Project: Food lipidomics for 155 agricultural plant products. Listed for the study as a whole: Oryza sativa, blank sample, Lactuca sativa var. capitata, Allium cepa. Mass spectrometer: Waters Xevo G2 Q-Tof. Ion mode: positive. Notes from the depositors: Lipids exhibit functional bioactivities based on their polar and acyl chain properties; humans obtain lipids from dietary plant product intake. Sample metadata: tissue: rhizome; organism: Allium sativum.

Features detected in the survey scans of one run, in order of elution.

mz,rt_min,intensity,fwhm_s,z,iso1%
188.204,11.31,2.3e2,2,-,-
155.117,11.32,2.9e2,3,-,-
167.039,11.32,2.8e2,3,-,-
227.167,11.34,3.0e2,3,-,-
1080.990,11.34,2.8e2,3,1,93
188.961,11.35,6.5e2,4,-,-
427.376,11.35,4.4e2,3,-,-
151.122,11.36,5.0e2,1,-,-
198.165,11.37,2.6e2,2,-,-
158.152,11.37,4.4e2,2,-,-
129.104,11.37,3.8e2,4,-,-
167.035,11.38,6.0e2,3,-,-
125.109,11.38,4.0e2,2,-,-
155.121,11.38,2.7e2,5,-,-
338.338,11.38,2.7e2,2,-,-
188.956,11.39,7.2e2,1,-,-
279.165,11.39,4.4e2,8,-,-
251.175,11.39,3.9e2,2,-,-
237.185,11.39,2.6e2,2,-,-
114.095,11.40,2.3e2,1,-,-
301.217,11.40,5.1e2,4,-,-
151.125,11.41,6.0e2,6,-,-
149.030,11.41,4.0e2,2,-,-
207.161,11.41,3.0e2,4,-,-
155.113,11.42,4.0e2,2,-,-
279.095,11.42,2.7e2,2,-,-
188.962,11.42,6.5e2,2,-,-
128.107,11.42,4.0e2,4,-,-
279.159,11.42,4.2e2,2,-,-
158.157,11.42,2.8e2,5,-,-
190.958,11.43,6.2e2,2,-,-
1054.988,11.43,3.6e2,1,-,-
142.127,11.43,3.3e2,6,-,-
714.505,11.43,2.4e2,2,-,-
427.376,11.43,4.3e2,5,-,-
139.122,11.43,3.3e2,4,-,-
165.136,11.44,3.2e2,2,-,-
219.179,11.44,2.6e2,4,-,-
209.080,11.44,4.0e2,2,-,-
156.136,11.44,3.5e2,2,-,-
125.112,11.44,2.7e2,2,-,-
149.025,11.45,6.5e2,8,-,-
195.127,11.45,2.4e2,2,-,-
450.352,11.45,2.4e2,1,-,-
199.173,11.45,2.9e2,3,-,-
392.282,11.47,4.6e2,3,-,-
279.158,11.47,3.1e2,2,-,-
167.038,11.47,4.4e2,1,-,-
285.216,11.47,2.9e2,2,-,-
111.092,11.48,4.4e2,2,-,-
171.132,11.48,2.3e2,4,-,-
142.118,11.48,2.9e2,2,-,-
199.161,11.49,5.3e2,2,-,-
428.375,11.49,4.2e2,1,-,-
151.122,11.50,7.5e2,2,-,-
128.109,11.50,3.7e2,4,-,-
155.112,11.50,2.8e2,1,-,-
301.220,11.50,5.7e2,1,-,-
137.110,11.51,2.4e2,1,-,-
139.128,11.51,6.4e2,2,-,-
183.146,11.52,5.2e2,2,-,-
128.106,11.52,4.4e2,2,-,-
125.108,11.52,2.5e2,4,-,-
139.123,11.53,4.4e2,2,-,-
197.163,11.53,2.4e2,2,-,-
158.155,11.55,2.4e2,4,-,-
183.154,11.55,2.6e2,2,-,-
125.105,11.56,2.6e2,1,-,-
129.096,11.56,3.3e2,3,-,-
690.518,11.56,3.2e2,2,-,-
137.106,11.56,2.9e2,4,-,-
167.036,11.57,5.4e2,3,-,-
279.165,11.57,5.3e2,2,-,-
199.166,11.57,2.8e2,2,-,-
183.150,11.57,4.3e2,3,-,-
207.156,11.57,4.0e2,4,-,-
187.125,11.58,3.1e2,2,-,-
279.146,11.58,2.8e2,1,-,-
392.292,11.59,4.4e2,3,-,-
129.104,11.59,3.4e2,3,-,-
149.931,11.59,8.7e2,16,-,-
190.958,11.59,7.6e2,14,-,-
199.172,11.60,2.8e2,1,-,-
129.101,11.60,3.4e2,2,-,-
714.506,11.60,2.9e2,4,-,-
142.125,11.61,3.9e2,1,-,-
211.173,11.61,3.7e2,1,-,-
427.371,11.61,2.8e2,2,-,-
690.514,11.61,2.4e2,2,-,-
151.121,11.61,4.2e2,2,-,-
128.105,11.61,2.8e2,3,-,-
141.127,11.61,2.3e2,1,-,-
436.341,11.62,7.2e2,1,-,-
251.125,11.62,2.9e2,2,-,-
139.124,11.62,4.1e2,5,-,-
130.051,11.62,2.3e2,2,-,-
155.115,11.63,4.6e2,2,-,-
217.105,11.63,2.9e2,1,-,-
392.284,11.63,3.8e2,2,-,-
207.158,11.64,4.8e2,2,-,-
156.110,11.65,2.6e2,3,-,-
167.037,11.66,5.6e2,1,-,-
125.108,11.66,2.6e2,4,-,-
450.358,11.66,3.6e2,3,-,-
199.174,11.66,4.3e2,2,-,-
207.171,11.66,2.8e2,1,-,-
171.146,11.67,5.1e2,3,-,-
155.120,11.67,3.4e2,3,-,-
142.127,11.68,2.6e2,1,-,-
158.156,11.68,5.0e2,2,-,-
251.178,11.68,4.1e2,2,-,-
188.958,11.70,8.5e2,2,-,-
137.106,11.70,5.8e2,2,-,-
309.223,11.70,4.0e2,2,-,-
111.089,11.70,3.6e2,2,-,-
450.352,11.71,2.4e2,3,-,-
128.107,11.71,5.3e2,6,-,-
190.965,11.71,2.3e2,2,-,-
147.928,11.72,7.8e2,2,-,-
427.373,11.72,6.9e2,8,-,-
147.935,11.72,5.2e2,2,-,-
392.288,11.72,3.2e2,3,-,-
428.382,11.72,2.5e2,2,-,-
151.123,11.73,4.9e2,8,-,-
338.345,11.73,3.0e2,2,-,-
850.769,11.73,2.3e2,2,-,-
714.522,11.74,4.8e2,1,-,-
149.023,11.74,6.4e2,3,-,-
151.093,11.74,3.6e2,2,-,-
167.032,11.75,3.2e2,4,-,-
111.093,11.75,2.6e2,2,-,-
301.211,11.75,4.6e2,3,-,-
125.107,11.75,2.4e2,5,-,-
190.958,11.76,8.6e2,5,-,-
279.160,11.77,3.8e2,6,-,-
392.302,11.77,3.2e2,3,-,-
183.151,11.77,6.7e2,6,-,-
392.283,11.77,3.5e2,3,-,-
169.137,11.78,7.1e2,1,-,-
155.118,11.78,4.7e2,3,-,-
188.962,11.79,5.8e2,2,-,-
125.111,11.79,3.1e2,2,-,-
197.162,11.79,2.5e2,2,-,-
190.962,11.79,6.3e2,3,-,-
153.129,11.79,2.4e2,1,-,-
131.107,11.79,3.2e2,1,-,-
114.092,11.79,2.3e2,5,-,-
149.026,11.80,7.3e2,6,-,-
427.387,11.80,3.0e2,2,-,-
142.125,11.80,2.4e2,6,-,-
125.106,11.80,4.0e2,3,-,-
167.033,11.80,4.0e2,1,-,-
137.110,11.80,3.1e2,2,-,-
158.155,11.80,2.6e2,2,-,-
427.378,11.82,4.8e2,2,-,-
206.152,11.82,2.4e2,4,-,-
128.109,11.82,7.1e2,2,-,-
301.226,11.83,5.4e2,2,-,-
207.158,11.83,4.2e2,6,-,-
137.105,11.84,6.6e2,2,-,-
450.356,11.85,4.3e2,4,-,-
199.178,11.85,4.2e2,4,-,-
170.133,11.86,8.4e2,2,-,-
301.220,11.86,5.7e2,4,-,-
139.125,11.86,4.0e2,3,-,-
392.289,11.86,3.9e2,10,-,-
198.163,11.86,2.5e2,2,-,-
137.110,11.86,2.3e2,2,-,-
188.955,11.88,7.4e2,3,-,-
139.120,11.88,4.6e2,3,-,-
190.958,11.88,7.3e2,9,-,-
391.262,11.88,3.4e2,2,-,-
155.121,11.89,3.7e2,4,-,-
183.153,11.89,4.7e2,3,-,-
219.174,11.90,2.8e2,4,-,-
137.107,11.90,4.5e2,2,-,-
125.104,11.91,6.3e2,2,-,-
171.150,11.91,5.7e2,3,-,-
371.310,11.91,3.1e2,2,-,-
427.371,11.91,4.2e2,1,-,-
199.170,11.91,4.1e2,2,-,-
158.149,11.91,2.7e2,3,-,-
128.107,11.92,4.7e2,9,-,-
237.184,11.92,3.0e2,2,-,-
151.123,11.93,5.3e2,1,-,-
217.108,11.93,4.1e2,2,-,-
251.185,11.93,2.4e2,4,-,-
125.110,11.93,2.5e2,2,-,-
114.094,11.93,2.4e2,2,-,-
183.141,11.93,2.4e2,2,-,-
279.159,11.94,4.5e2,2,-,-
129.104,11.94,3.7e2,2,-,-
301.214,11.94,3.7e2,5,-,-
450.368,11.94,3.1e2,2,-,-
171.154,11.94,3.0e2,4,-,-
167.107,11.94,2.4e2,2,-,-
139.124,11.95,3.7e2,3,-,-
427.381,11.96,4.5e2,6,-,-
156.140,11.96,2.7e2,2,-,-
167.028,11.96,5.1e2,2,-,-
450.354,11.96,3.4e2,2,-,-
147.932,11.96,8.3e2,8,-,-
183.149,11.97,5.0e2,5,-,-
129.102,11.98,4.1e2,2,-,-
167.034,11.98,4.1e2,4,-,-
188.960,11.98,8.9e2,6,-,-
165.143,11.98,2.7e2,1,-,-
392.282,11.99,6.6e2,3,-,-
156.141,11.99,3.0e2,1,-,-
137.111,11.99,2.7e2,2,-,-
450.366,12.00,3.0e2,2,-,-
251.194,12.00,2.7e2,2,-,-
188.955,12.01,8.1e2,2,-,-
279.156,12.01,2.4e2,1,-,-
151.125,12.02,6.4e2,3,-,-
207.161,12.02,4.2e2,2,-,-
156.138,12.02,4.1e2,2,-,-
158.151,12.02,3.0e2,2,-,-
338.333,12.02,2.3e2,2,-,-
199.171,12.03,3.3e2,3,-,-
237.112,12.03,5.6e2,1,-,-
142.126,12.04,3.1e2,3,-,-
129.103,12.04,4.6e2,5,-,-
137.103,12.04,2.6e2,2,-,-
714.511,12.05,5.1e2,2,-,-
450.357,12.05,3.2e2,3,-,-
219.181,12.05,2.9e2,3,-,-
155.117,12.05,4.0e2,1,-,-
151.129,12.05,2.6e2,1,-,-
139.122,12.06,4.8e2,4,-,-
207.158,12.07,4.3e2,2,-,-
149.025,12.07,6.8e2,6,-,-
190.958,12.07,6.3e2,2,-,-
167.036,12.08,4.6e2,3,-,-
199.173,12.08,3.1e2,1,-,-
129.106,12.09,2.7e2,3,-,-
392.291,12.09,5.2e2,4,-,-
139.124,12.09,4.3e2,6,-,-
782.548,12.11,3.1e2,1,-,-
151.124,12.12,4.3e2,9,-,-
158.158,12.12,3.6e2,4,-,-
279.160,12.12,6.8e2,1,-,-
450.354,12.12,4.2e2,3,-,-
190.960,12.12,9.1e2,2,-,-
301.219,12.13,3.2e2,2,-,-
690.511,12.13,4.8e2,1,-,-
714.499,12.13,2.6e2,4,-,-
190.953,12.14,7.0e2,1,-,-
199.172,12.14,3.5e2,2,-,-
137.107,12.15,4.4e2,3,-,-
171.146,12.15,4.0e2,2,-,-
167.038,12.15,2.8e2,4,-,-
209.079,12.15,8.1e2,1,-,-
241.203,12.15,3.1e2,1,-,-
197.165,12.15,2.6e2,2,-,-
392.283,12.16,4.4e2,1,-,-
183.143,12.16,3.6e2,3,-,-
153.130,12.16,2.4e2,3,-,-
142.122,12.17,4.5e2,3,-,-
156.140,12.17,3.1e2,1,-,-
184.142,12.17,2.3e2,1,-,-
128.103,12.18,4.4e2,2,-,-
139.125,12.18,9.0e2,1,-,-
188.956,12.18,7.6e2,1,-,-
183.148,12.18,5.8e2,3,-,-
147.928,12.18,3.5e2,2,-,-
338.342,12.18,2.8e2,5,-,-
427.376,12.20,4.7e2,3,-,-
170.121,12.21,3.2e2,2,-,-
158.155,12.22,4.8e2,3,-,-
279.159,12.22,4.3e2,5,-,-
129.103,12.22,3.1e2,2,-,-
167.031,12.23,3.6e2,2,-,-
183.152,12.23,3.7e2,2,-,-
207.159,12.23,3.5e2,2,-,-
338.347,12.23,2.6e2,2,-,-
128.104,12.24,2.8e2,2,-,-
137.105,12.24,2.5e2,3,-,-
128.108,12.25,6.2e2,3,-,-
190.958,12.26,9.1e2,5,-,-
690.509,12.26,4.2e2,2,-,-
149.019,12.26,5.7e2,2,1,15
153.137,12.26,4.1e2,1,-,-
155.116,12.26,3.2e2,5,-,-
392.289,12.27,3.9e2,3,-,-
197.163,12.27,2.3e2,1,-,-
219.170,12.27,2.3e2,3,-,-
279.160,12.27,7.7e2,2,-,-
427.368,12.27,4.0e2,2,-,-
206.152,12.28,3.1e2,2,-,-
301.215,12.29,6.7e2,3,-,-
151.123,12.29,6.2e2,2,-,-
129.098,12.29,5.8e2,1,-,-
183.147,12.30,7.1e2,4,-,-
128.103,12.30,4.4e2,2,-,-
228.196,12.30,2.5e2,2,-,-
207.161,12.30,2.4e2,2,-,-
450.351,12.31,4.2e2,4,-,-
427.386,12.31,3.8e2,3,-,-
189.962,12.32,2.4e2,2,-,-
156.138,12.33,2.7e2,5,-,-
155.116,12.33,4.7e2,3,-,-
188.957,12.33,9.2e2,19,-,-
156.108,12.33,3.4e2,2,-,-
171.152,12.33,2.7e2,2,-,-
129.104,12.34,3.3e2,3,-,-
114.089,12.34,2.5e2,4,-,-
149.022,12.35,8.5e2,4,-,-
190.960,12.35,7.6e2,2,-,-
301.214,12.35,5.2e2,3,-,-
151.123,12.35,4.7e2,2,-,-
279.157,12.35,3.8e2,2,-,-
130.049,12.35,2.9e2,1,-,-
129.099,12.36,3.1e2,2,-,-
690.516,12.36,3.0e2,3,-,-
199.172,12.37,4.6e2,2,-,-
170.128,12.37,9.1e2,6,-,-
171.146,12.37,5.5e2,6,-,-
427.377,12.37,5.4e2,5,-,-
151.121,12.38,6.5e2,1,-,-
137.105,12.38,3.0e2,2,-,-
158.152,12.39,2.3e2,3,-,-
219.169,12.39,2.5e2,2,-,-
301.216,12.40,5.3e2,2,-,-
450.346,12.40,3.4e2,1,-,-
155.118,12.40,4.1e2,3,-,-
167.033,12.40,3.4e2,6,-,-
199.173,12.40,2.5e2,2,-,-
207.159,12.41,2.8e2,3,-,-
285.222,12.41,2.4e2,3,-,-
179.116,12.42,3.2e2,2,-,-
157.135,12.42,2.9e2,2,-,-
171.150,12.42,4.3e2,3,-,-
149.024,12.43,5.3e2,3,-,-
279.161,12.43,4.0e2,2,-,-
251.184,12.43,2.4e2,3,-,-
427.380,12.44,5.1e2,1,1,40
207.165,12.44,2.3e2,2,-,-
129.058,12.44,5.5e2,1,-,-
156.135,12.44,3.1e2,4,-,-
190.956,12.45,8.2e2,11,-,-
125.101,12.45,2.5e2,3,-,-
450.359,12.46,3.2e2,3,-,-
690.516,12.47,3.5e2,2,-,-
283.210,12.47,2.6e2,2,-,-
486.457,12.47,2.5e2,2,-,-
392.291,12.48,4.1e2,2,-,-
284.294,12.48,2.6e2,2,-,-
207.159,12.49,2.5e2,6,-,-
219.166,12.49,2.3e2,2,-,-
183.149,12.50,6.7e2,2,-,-
427.367,12.50,6.0e2,3,-,-
181.114,12.50,4.3e2,2,-,-
170.154,12.50,3.6e2,1,-,-
262.052,12.50,2.9e2,2,-,-
301.209,12.50,2.4e2,3,-,-
111.093,12.50,2.3e2,3,-,-
149.024,12.51,5.3e2,1,-,-
128.106,12.51,4.6e2,3,-,-
206.155,12.51,3.1e2,2,-,-
279.157,12.52,4.2e2,2,-,-
137.107,12.52,2.6e2,3,-,-
419.310,12.52,2.3e2,2,-,-
155.115,12.52,4.1e2,2,-,-
137.104,12.52,2.6e2,2,-,-
139.123,12.52,7.1e2,3,-,-
169.135,12.53,7.9e2,6,-,-
142.128,12.53,5.7e2,1,-,-
219.179,12.53,5.3e2,2,-,-
111.090,12.53,3.4e2,2,-,-
149.926,12.54,7.5e2,2,-,-
392.286,12.54,4.7e2,3,-,-
338.338,12.54,2.6e2,2,-,-
129.100,12.55,3.0e2,4,-,-
151.122,12.55,5.6e2,7,-,-
199.170,12.56,3.0e2,4,-,-
155.119,12.57,3.0e2,3,-,-
129.104,12.57,3.6e2,3,-,-
450.352,12.58,4.8e2,4,-,-
190.958,12.59,6.8e2,2,-,-
171.148,12.59,6.6e2,4,-,-
151.120,12.59,3.9e2,4,-,-
137.105,12.59,3.4e2,3,-,-
188.961,12.59,6.1e2,4,-,-
167.035,12.60,4.2e2,2,-,-
199.166,12.60,3.8e2,2,-,-
149.023,12.61,6.1e2,3,-,-
392.279,12.61,3.5e2,2,-,-
158.153,12.61,2.5e2,3,-,-
155.111,12.61,2.5e2,4,-,-
198.155,12.62,3.1e2,1,-,-
301.211,12.62,3.0e2,3,-,-
183.141,12.62,2.8e2,2,-,-
142.122,12.62,2.7e2,6,-,-
419.317,12.62,4.5e2,1,-,-
183.146,12.62,3.1e2,2,-,-
207.159,12.62,3.0e2,2,-,-
171.136,12.62,2.5e2,1,-,-
155.114,12.63,5.8e2,2,-,-
301.216,12.64,3.7e2,3,-,-
